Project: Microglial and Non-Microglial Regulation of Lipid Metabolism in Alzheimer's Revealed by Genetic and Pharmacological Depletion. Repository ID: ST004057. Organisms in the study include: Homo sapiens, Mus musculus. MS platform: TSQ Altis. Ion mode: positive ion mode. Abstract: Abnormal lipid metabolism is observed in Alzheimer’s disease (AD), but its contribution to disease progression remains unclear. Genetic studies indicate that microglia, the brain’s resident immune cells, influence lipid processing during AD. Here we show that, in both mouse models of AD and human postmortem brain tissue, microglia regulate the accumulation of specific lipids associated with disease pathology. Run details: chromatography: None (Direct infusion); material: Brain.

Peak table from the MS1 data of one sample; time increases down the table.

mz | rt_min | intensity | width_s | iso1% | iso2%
924.5 | 0.95 | 3.1e5 | 267 | - | -
951.4 | 0.95 | 3.1e5 | 248 | 77 | -
865.2 | 0.95 | 2.9e5 | 4 | - | -
822.1 | 0.95 | 2.8e5 | 5 | - | -
926.3 | 0.95 | 2.8e5 | 245 | - | -
576.9 | 0.95 | 5.4e5 | 7 | - | -
511.1 | 0.95 | 5.1e5 | 12 | - | -
508.2 | 0.95 | 4.6e5 | 11 | - | -
834.1 | 0.95 | 4.4e5 | 246 | - | -
554.3 | 0.95 | 4.1e5 | 8 | - | -
530.8 | 0.95 | 3.7e5 | 4 | - | -
664.8 | 0.95 | 3.6e5 | 4 | - | -
919.7 | 0.95 | 3.5e5 | 246 | - | -
673.8 | 0.95 | 3.4e5 | 253 | - | -
759.2 | 0.95 | 3.4e5 | 5 | - | -
678.5 | 0.95 | 3.3e5 | 6 | - | -
933.9 | 0.95 | 3.1e5 | 253 | - | -
676.1 | 0.95 | 3.1e5 | 3 | - | -
634.6 | 0.95 | 3.0e5 | 4 | - | -
520.6 | 0.95 | 3.0e5 | 5 | - | -
952.7 | 0.95 | 3.0e5 | 13 | - | -
929.0 | 0.95 | 2.9e5 | 252 | - | -
764.6 | 0.96 | 5.8e5 | 245 | - | -
722.0 | 0.96 | 5.5e5 | 4 | - | -
730.6 | 0.96 | 4.8e5 | 247 | - | -
597.3 | 0.96 | 4.4e5 | 6 | - | -
747.1 | 0.96 | 4.4e5 | 252 | - | -
587.0 | 0.96 | 3.6e5 | 15 | - | -
653.8 | 0.96 | 3.5e5 | 248 | - | -
853.0 | 0.96 | 3.0e5 | 5 | - | -
533.6 | 0.96 | 3.0e5 | 4 | - | -
955.6 | 0.96 | 3.0e5 | 268 | - | -
918.3 | 0.96 | 2.8e5 | 274 | - | -
877.2 | 0.96 | 2.8e5 | 249 | - | -
666.4 | 0.96 | 2.8e5 | 245 | - | -
786.7 | 0.97 | 1.0e6 | 6 | - | -
595.2 | 0.97 | 7.4e5 | 8 | 54 | -
565.0 | 0.97 | 7.1e5 | 4 | 58 | -
601.6 | 0.97 | 5.0e5 | 254 | - | -
606.3 | 0.97 | 4.8e5 | 278 | - | -
603.6 | 0.97 | 3.9e5 | 4 | - | -
830.1 | 0.97 | 3.8e5 | 245 | - | -
667.3 | 0.97 | 3.6e5 | 253 | - | -
729.8 | 0.97 | 3.3e5 | 254 | - | -
704.0 | 0.97 | 3.2e5 | 244 | - | -
576.1 | 0.97 | 3.2e5 | 9 | - | -
707.8 | 0.97 | 3.2e5 | 4 | - | -
900.6 | 0.97 | 3.1e5 | 261 | - | -
861.5 | 0.97 | 3.1e5 | 257 | - | -
540.8 | 0.97 | 3.0e5 | 10 | - | -
881.6 | 0.97 | 3.0e5 | 260 | - | -
571.0 | 0.97 | 3.0e5 | 4 | - | -
915.7 | 0.97 | 3.0e5 | 7 | - | -
659.1 | 0.97 | 2.9e5 | 4 | - | -
509.2 | 0.98 | 1.1e6 | 13 | - | -
605.9 | 0.98 | 4.4e5 | 9 | - | -
617.2 | 0.98 | 4.3e5 | 266 | - | -
717.3 | 0.98 | 3.8e5 | 245 | - | -
672.5 | 0.98 | 3.8e5 | 4 | - | -
709.5 | 0.98 | 3.8e5 | 269 | - | -
747.8 | 0.98 | 3.6e5 | 248 | - | -
943.9 | 0.98 | 3.5e5 | 257 | - | -
599.6 | 0.98 | 3.5e5 | 16 | - | -
720.2 | 0.98 | 3.3e5 | 248 | - | -
942.8 | 0.98 | 3.2e5 | 256 | - | -
968.5 | 0.98 | 3.1e5 | 249 | - | -
921.1 | 0.98 | 3.0e5 | 246 | - | -
941.1 | 0.98 | 3.0e5 | 262 | 84 | -
913.7 | 0.98 | 2.9e5 | 252 | - | -
972.8 | 0.98 | 2.8e5 | 253 | - | -
979.9 | 0.98 | 2.8e5 | 255 | - | -
710.5 | 0.99 | 4.7e5 | 254 | - | -
508.0 | 0.99 | 4.4e5 | 5 | - | -
655.4 | 0.99 | 4.1e5 | 261 | - | -
901.8 | 0.99 | 4.0e5 | 250 | - | -
627.1 | 0.99 | 3.7e5 | 255 | - | -
652.9 | 0.99 | 3.5e5 | 7 | - | -
973.7 | 0.99 | 3.3e5 | 246 | - | -
851.3 | 0.99 | 3.2e5 | 246 | - | -
646.3 | 0.99 | 3.1e5 | 246 | - | -
957.7 | 0.99 | 3.0e5 | 260 | - | -
713.7 | 0.99 | 3.0e5 | 246 | - | -
616.6 | 0.99 | 3.0e5 | 246 | - | -
534.0 | 0.99 | 3.0e5 | 15 | - | -
891.5 | 0.99 | 2.9e5 | 248 | - | -
912.2 | 0.99 | 2.9e5 | 256 | - | -
622.4 | 0.99 | 2.9e5 | 262 | - | -
999.3 | 0.99 | 2.8e5 | 257 | - | -
913.0 | 0.99 | 2.8e5 | 244 | - | -
781.2 | 1.00 | 7.0e5 | 9 | - | -
944.5 | 1.00 | 5.1e5 | 245 | - | -
827.5 | 1.00 | 3.8e5 | 274 | - | -
938.4 | 1.00 | 3.7e5 | 302 | - | -
839.7 | 1.00 | 3.6e5 | 246 | - | -
691.4 | 1.00 | 3.6e5 | 249 | - | -
591.0 | 1.00 | 3.5e5 | 4 | - | -
674.4 | 1.00 | 3.3e5 | 256 | - | -
966.5 | 1.00 | 3.3e5 | 253 | - | -
960.6 | 1.00 | 3.3e5 | 254 | - | -
824.1 | 1.00 | 3.1e5 | 256 | - | -
610.1 | 1.00 | 3.1e5 | 264 | - | -
630.8 | 1.00 | 3.1e5 | 253 | - | -
925.4 | 1.00 | 3.0e5 | 246 | - | -
688.6 | 1.00 | 2.9e5 | 249 | - | -
907.7 | 1.00 | 2.9e5 | 250 | - | -
972.0 | 1.00 | 2.8e5 | 247 | - | -
825.1 | 1.00 | 2.8e5 | 245 | - | -
733.6 | 1.00 | 5.2e5 | 260 | - | -
717.8 | 1.00 | 3.7e5 | 263 | - | -
699.0 | 1.00 | 3.6e5 | 244 | - | -
727.8 | 1.00 | 3.5e5 | 258 | - | -
932.2 | 1.00 | 3.4e5 | 251 | - | -
691.2 | 1.00 | 3.3e5 | 252 | - | -
601.8 | 1.00 | 3.3e5 | 258 | - | -
626.0 | 1.00 | 3.1e5 | 281 | - | -
975.2 | 1.00 | 3.1e5 | 243 | 88 | -
636.2 | 5.02 | 4.7e5 | 266 | - | -
773.0 | 5.02 | 3.3e5 | 244 | - | -
923.4 | 5.03 | 3.8e5 | 263 | - | -
880.5 | 5.04 | 5.0e5 | 258 | - | -
879.5 | 5.04 | 3.6e5 | 268 | - | -
604.2 | 5.06 | 4.3e5 | 251 | - | -
617.7 | 5.07 | 3.0e5 | 13 | - | -
623.0 | 5.08 | 3.8e5 | 269 | - | -
748.9 | 5.08 | 3.4e5 | 255 | 65 | -
729.2 | 5.08 | 3.2e5 | 7 | - | -
866.0 | 5.08 | 3.0e5 | 4 | - | -
759.8 | 5.10 | 3.7e5 | 9 | - | -
897.7 | 5.10 | 3.5e5 | 5 | - | -
607.7 | 5.10 | 2.9e5 | 10 | - | -
618.9 | 5.10 | 2.9e5 | 254 | - | -
703.0 | 5.11 | 3.2e5 | 14 | - | -
633.0 | 5.12 | 3.6e5 | 7 | - | -
629.2 | 5.12 | 3.5e5 | 259 | - | -
616.3 | 5.12 | 3.2e5 | 278 | - | -
990.6 | 5.12 | 3.0e5 | 279 | - | -
676.3 | 5.12 | 2.8e5 | 251 | - | -
661.4 | 5.14 | 4.6e5 | 10 | - | -
745.0 | 5.14 | 3.5e5 | 14 | - | -
861.6 | 5.14 | 3.1e5 | 46 | - | -
899.2 | 5.14 | 2.9e5 | 4 | - | -
660.4 | 5.14 | 2.9e5 | 10 | - | -
883.4 | 5.14 | 2.8e5 | 272 | - | -
603.8 | 5.14 | 2.8e5 | 4 | - | -
665.2 | 5.15 | 3.0e5 | 301 | - | -
786.9 | 5.15 | 3.0e5 | 7 | - | -
666.8 | 5.15 | 2.9e5 | 13 | - | -
668.8 | 5.16 | 4.7e5 | 8 | - | -
968.6 | 5.18 | 3.2e5 | 7 | - | -
894.5 | 5.18 | 3.0e5 | 42 | - | -
763.3 | 5.19 | 6.0e5 | 11 | - | -
962.7 | 5.19 | 3.1e5 | 14 | - | -
613.0 | 5.19 | 3.0e5 | 13 | - | -
647.6 | 5.19 | 2.9e5 | 9 | - | -
605.3 | 5.20 | 4.2e5 | 19 | - | -
823.7 | 5.20 | 2.9e5 | 13 | - | -
698.6 | 5.20 | 2.8e5 | 7 | - | -
803.3 | 5.22 | 3.3e5 | 6 | - | -
862.6 | 5.22 | 2.8e5 | 12 | 66 | -
730.8 | 5.23 | 3.6e5 | 13 | - | -
826.2 | 5.23 | 3.2e5 | 8 | - | -
915.6 | 5.23 | 2.9e5 | 258 | - | -
602.9 | 5.23 | 2.8e5 | 5 | - | -
810.5 | 5.24 | 6.8e5 | 260 | - | -
665.5 | 5.24 | 3.0e5 | 5 | - | -
616.7 | 5.24 | 3.0e5 | 10 | - | -
676.0 | 5.24 | 2.8e5 | 9 | - | -
727.2 | 5.26 | 5.0e5 | 12 | - | -
710.4 | 5.26 | 4.7e5 | 27 | - | -
748.4 | 5.26 | 4.1e5 | 12 | - | -
698.3 | 5.26 | 3.9e5 | 13 | - | -
641.0 | 5.26 | 3.7e5 | 268 | - | -
711.3 | 5.27 | 6.7e5 | 308 | - | -
615.0 | 5.27 | 4.0e5 | 7 | - | -
639.7 | 5.27 | 3.3e5 | 19 | - | -
618.3 | 5.28 | 2.8e5 | 18 | - | -
752.7 | 5.30 | 4.5e5 | 10 | - | -
893.6 | 5.30 | 4.1e5 | 3 | - | -
749.0 | 5.30 | 3.5e5 | 11 | - | -
829.8 | 5.30 | 3.2e5 | 30 | - | -
668.3 | 5.30 | 2.8e5 | 13 | - | -
944.3 | 5.32 | 2.8e5 | 10 | - | -
625.1 | 5.34 | 3.5e5 | 25 | - | -
669.6 | 5.35 | 4.9e5 | 6 | - | -
648.8 | 5.35 | 3.3e5 | 18 | - | -
902.6 | 5.35 | 3.0e5 | 26 | - | -
903.8 | 5.35 | 2.9e5 | 14 | - | -
802.2 | 5.36 | 3.5e5 | 10 | - | -
615.1 | 5.36 | 2.8e5 | 3 | - | -
664.5 | 5.36 | 2.8e5 | 41 | - | -
671.3 | 5.38 | 4.9e5 | 38 | - | -
652.5 | 5.38 | 4.0e5 | 7 | - | -
673.1 | 5.38 | 3.4e5 | 18 | - | -
846.1 | 5.38 | 3.0e5 | 8 | - | -
686.4 | 5.38 | 2.8e5 | 17 | - | -
706.0 | 5.39 | 3.7e5 | 6 | - | -
731.6 | 5.39 | 3.2e5 | 13 | - | -
614.0 | 5.39 | 3.0e5 | 5 | - | -
602.6 | 5.39 | 3.0e5 | 7 | - | -
942.6 | 5.40 | 4.6e5 | 6 | 59 | -
633.2 | 5.40 | 4.3e5 | 20 | - | -
631.3 | 5.42 | 6.7e5 | 30 | - | -
655.2 | 5.42 | 3.7e5 | 36 | - | -
804.7 | 5.43 | 6.9e5 | 6 | - | -
820.7 | 5.43 | 4.2e5 | 10 | - | -
674.2 | 5.43 | 3.7e5 | 18 | - | -
779.5 | 5.44 | 9.2e5 | 5 | - | -
647.5 | 5.44 | 3.8e5 | 10 | - | -
897.5 | 5.44 | 3.4e5 | 15 | - | -
644.8 | 5.44 | 2.9e5 | 19 | - | -
903.3 | 5.44 | 2.8e5 | 22 | - | -
862.6 | 5.44 | 2.8e5 | 13 | - | -
754.2 | 5.46 | 6.1e5 | 6 | - | -
611.3 | 5.46 | 3.9e5 | 281 | - | -
659.4 | 5.46 | 3.9e5 | 325 | - | -
825.5 | 5.46 | 3.8e5 | 73 | - | -
638.6 | 5.46 | 3.6e5 | 16 | - | -
967.6 | 5.46 | 3.6e5 | 44 | - | -
756.2 | 5.46 | 3.5e5 | 7 | - | -
877.5 | 5.46 | 3.5e5 | 8 | - | -
876.6 | 5.46 | 3.3e5 | 41 | - | -
850.2 | 5.46 | 3.1e5 | 6 | - | -
750.7 | 5.47 | 3.7e5 | 4 | - | -
747.8 | 5.48 | 3.9e5 | 4 | - | -
855.5 | 5.48 | 3.4e5 | 27 | - | -
706.5 | 5.48 | 3.1e5 | 63 | - | -
619.9 | 5.48 | 2.8e5 | 10 | - | -
718.4 | 5.48 | 2.8e5 | 39 | - | -
643.5 | 5.50 | 4.1e5 | 25 | - | -
645.3 | 5.50 | 3.8e5 | 283 | - | -
686.9 | 5.50 | 3.6e5 | 6 | - | -
644.2 | 5.50 | 3.4e5 | 46 | - | -
778.9 | 5.50 | 3.2e5 | 3 | - | -
626.2 | 5.50 | 3.0e5 | 25 | - | -
606.4 | 5.51 | 4.1e5 | 5 | - | -
721.6 | 5.51 | 3.1e5 | 4 | - | -
896.5 | 5.51 | 2.9e5 | 37 | - | -
890.5 | 5.51 | 2.9e5 | 75 | - | -
724.0 | 5.52 | 4.8e5 | 8 | - | -
629.4 | 5.52 | 3.7e5 | 19 | 65 | -
745.5 | 5.52 | 3.6e5 | 10 | - | -
612.6 | 5.52 | 3.1e5 | 14 | - | -
883.4 | 5.52 | 3.0e5 | 28 | - | -
609.2 | 5.54 | 5.0e5 | 298 | - | -
833.9 | 5.54 | 3.4e5 | 8 | - | -
640.3 | 5.54 | 3.3e5 | 36 | - | -
735.8 | 5.54 | 2.9e5 | 6 | - | -
707.4 | 5.55 | 3.9e5 | 31 | - | -
749.1 | 5.55 | 3.3e5 | 10 | - | -
656.3 | 5.55 | 3.0e5 | 283 | - | -
660.5 | 5.55 | 3.0e5 | 21 | - | -
908.9 | 5.55 | 2.9e5 | 14 | - | -
642.8 | 5.55 | 2.9e5 | 6 | - | -
827.1 | 5.55 | 2.8e5 | 7 | - | -
892.3 | 5.55 | 2.8e5 | 26 | 73 | -
643.2 | 5.56 | 3.8e5 | 14 | - | -
869.6 | 5.56 | 3.2e5 | 18 | - | -
743.9 | 5.56 | 3.0e5 | 6 | - | -
758.5 | 5.58 | 5.7e5 | 94 | - | -
748.3 | 5.58 | 3.6e5 | 11 | - | -
975.7 | 5.58 | 3.0e5 | 8 | - | -
629.6 | 5.59 | 5.5e5 | 10 | - | -
627.2 | 5.60 | 3.8e5 | 48 | - | -
610.6 | 5.60 | 3.8e5 | 15 | - | -
745.9 | 5.60 | 3.6e5 | 5 | - | -
822.7 | 5.60 | 3.6e5 | 6 | - | -
632.0 | 5.60 | 3.5e5 | 7 | - | -
891.4 | 5.62 | 3.1e5 | 9 | - | -
863.0 | 5.62 | 2.9e5 | 13 | - | -
837.2 | 5.62 | 2.9e5 | 4 | - | -
653.6 | 5.63 | 3.8e5 | 10 | - | -
821.7 | 5.63 | 3.2e5 | 7 | - | -
926.3 | 5.64 | 3.3e5 | 10 | - | -
928.3 | 5.64 | 3.3e5 | 6 | - | -
605.6 | 5.64 | 3.2e5 | 17 | - | -
626.8 | 5.64 | 3.1e5 | 8 | - | -
778.3 | 5.66 | 4.8e5 | 25 | - | -
823.6 | 5.66 | 3.4e5 | 10 | - | -
804.1 | 5.66 | 3.2e5 | 7 | - | -
608.4 | 5.66 | 3.0e5 | 7 | - | -
672.5 | 5.66 | 2.9e5 | 10 | - | -
786.6 | 5.67 | 7.2e5 | 39 | - | -
635.4 | 5.67 | 3.9e5 | 13 | - | -
710.0 | 5.67 | 3.5e5 | 19 | - | -
690.7 | 5.67 | 3.5e5 | 11 | - | -
628.3 | 5.67 | 3.1e5 | 54 | - | -
716.5 | 5.67 | 3.1e5 | 14 | - | -
843.6 | 5.67 | 3.0e5 | 8 | - | -
875.2 | 5.67 | 2.9e5 | 23 | - | -
660.2 | 5.67 | 2.8e5 | 19 | - | -
646.3 | 5.67 | 2.8e5 | 18 | - | -
904.9 | 5.68 | 3.5e5 | 14 | - | -
661.3 | 5.68 | 3.4e5 | 18 | - | -
652.5 | 5.68 | 3.2e5 | 15 | - | -
934.6 | 5.68 | 2.8e5 | 56 | 83 | -
613.2 | 5.70 | 4.1e5 | 12 | - | -
687.9 | 5.70 | 3.4e5 | 18 | - | -
853.8 | 5.70 | 3.2e5 | 5 | - | -
657.6 | 5.70 | 3.2e5 | 10 | - | -
852.8 | 5.70 | 2.9e5 | 13 | - | -
864.1 | 5.70 | 2.9e5 | 5 | - | -
751.1 | 5.70 | 2.9e5 | 6 | - | -
929.3 | 5.71 | 3.7e5 | 9 | - | -
720.1 | 5.71 | 3.7e5 | 26 | - | -
753.5 | 5.72 | 7.2e5 | 34 | - | -
677.8 | 5.72 | 4.4e5 | 4 | - | -
622.2 | 5.72 | 3.4e5 | 25 | - | -
676.7 | 5.72 | 3.1e5 | 14 | - | -
656.8 | 5.74 | 3.5e5 | 9 | - | -
678.9 | 5.74 | 3.3e5 | 7 | - | -
730.1 | 5.74 | 3.3e5 | 7 | - | -
877.2 | 5.74 | 3.0e5 | 26 | - | -
976.6 | 5.74 | 2.9e5 | 11 | - | -
759.5 | 5.75 | 3.7e5 | 26 | - | -
720.5 | 5.75 | 3.5e5 | 53 | - | -
608.2 | 5.75 | 3.4e5 | 26 | - | -
974.5 | 5.75 | 2.8e5 | 38 | - | -
675.6 | 5.76 | 4.5e5 | 14 | - | -
645.4 | 5.76 | 3.4e5 | 10 | - | -
878.5 | 5.76 | 3.3e5 | 70 | - | -
677.0 | 5.76 | 2.8e5 | 27 | - | -
621.2 | 5.78 | 4.5e5 | 30 | - | -
748.6 | 5.78 | 4.2e5 | 17 | - | -
940.6 | 5.78 | 3.5e5 | 10 | - | -
648.9 | 5.78 | 3.4e5 | 6 | - | -
662.3 | 5.78 | 3.1e5 | 28 | - | -
899.5 | 5.78 | 3.0e5 | 312 | - | -
872.1 | 5.78 | 2.9e5 | 4 | - | -
642.8 | 5.78 | 2.9e5 | 7 | - | -
732.0 | 5.79 | 3.5e5 | 14 | - | -
707.5 | 5.79 | 3.2e5 | 6 | - | -
612.3 | 5.79 | 3.0e5 | 26 | - | -
603.0 | 5.80 | 3.6e5 | 6 | - | -
672.9 | 5.80 | 3.0e5 | 16 | - | -
924.0 | 5.80 | 2.8e5 | 6 | 76 | -
830.9 | 5.80 | 2.8e5 | 11 | - | -
687.3 | 5.82 | 3.8e5 | 52 | - | -
662.8 | 5.82 | 3.7e5 | 14 | - | -
704.5 | 5.82 | 3.4e5 | 6 | - | -
823.5 | 5.82 | 3.4e5 | 40 | - | -
699.3 | 5.83 | 4.1e5 | 38 | - | -
707.4 | 5.83 | 3.9e5 | 27 | - | -
677.4 | 5.83 | 3.1e5 | 14 | - | -
893.3 | 5.83 | 2.8e5 | 13 | - | -
717.2 | 5.83 | 2.8e5 | 12 | - | -
928.6 | 5.83 | 2.8e5 | 45 | - | -
641.5 | 5.85 | 5.1e5 | 9 | - | -
922.4 | 5.85 | 3.5e5 | 35 | - | -
642.3 | 5.86 | 4.7e5 | 47 | - | -
856.2 | 5.86 | 3.2e5 | 13 | - | -
685.6 | 5.86 | 2.9e5 | 6 | - | -
844.5 | 5.87 | 4.9e5 | 18 | - | -
601.0 | 5.87 | 3.9e5 | 16 | - | -
691.5 | 5.87 | 3.6e5 | 7 | - | -
666.3 | 5.87 | 3.2e5 | 9 | - | -
830.1 | 5.87 | 3.1e5 | 18 | - | -
910.4 | 5.87 | 2.8e5 | 28 | - | -
750.9 | 5.87 | 2.8e5 | 6 | - | -
708.8 | 5.89 | 3.0e5 | 7 | - | -
661.0 | 5.89 | 2.9e5 | 7 | - | -
650.2 | 5.90 | 3.9e5 | 45 | - | -
604.3 | 5.90 | 3.2e5 | 39 | - | -
998.5 | 5.90 | 2.8e5 | 43 | - | -
897.5 | 5.91 | 4.9e5 | 19 | 57 | -
747.8 | 5.91 | 4.2e5 | 30 | - | -
730.0 | 5.91 | 2.9e5 | 4 | - | -
635.1 | 5.93 | 6.1e5 | 25 | - | -
810.0 | 5.93 | 3.7e5 | 7 | - | -
643.1 | 5.93 | 3.6e5 | 12 | - | -
904.4 | 5.93 | 3.4e5 | 40 | - | -
689.0 | 5.93 | 3.3e5 | 42 | - | -
667.3 | 5.93 | 3.2e5 | 48 | - | -
963.0 | 5.93 | 2.9e5 | 23 | - | -
869.5 | 5.93 | 2.9e5 | 61 | - | -
647.7 | 5.94 | 3.5e5 | 18 | - | -
719.1 | 5.94 | 2.9e5 | 43 | - | -
675.3 | 5.95 | 4.1e5 | 67 | - | -
966.6 | 5.95 | 2.8e5 | 45 | - | -
912.1 | 5.97 | 3.5e5 | 6 | - | -
617.9 | 5.97 | 2.8e5 | 27 | - | -
615.3 | 5.99 | 4.3e5 | 29 | - | -
803.1 | 5.99 | 3.5e5 | 6 | - | -
616.8 | 5.99 | 3.1e5 | 10 | - | -
661.4 | 5.99 | 3.0e5 | 24 | - | -
721.4 | 6.01 | 3.4e5 | 38 | - | -
691.1 | 6.01 | 3.3e5 | 18 | - | -
704.8 | 6.01 | 3.3e5 | 10 | - | -
801.5 | 6.02 | 4.9e5 | 25 | - | -
748.4 | 6.02 | 3.8e5 | 42 | - | -
744.9 | 6.02 | 3.0e5 | 14 | - | -
931.7 | 6.02 | 3.0e5 | 51 | - | -
645.3 | 6.03 | 4.0e5 | 12 | - | -
827.7 | 6.03 | 3.1e5 | 13 | - | -
648.0 | 6.03 | 2.8e5 | 18 | - | -
631.5 | 6.05 | 6.8e5 | 6 | 43 | -
749.6 | 6.05 | 3.1e5 | 9 | - | -
687.6 | 6.06 | 4.2e5 | 19 | - | -
755.9 | 6.06 | 3.9e5 | 8 | - | -
613.3 | 6.06 | 3.7e5 | 24 | - | -
686.3 | 6.06 | 3.2e5 | 22 | - | -
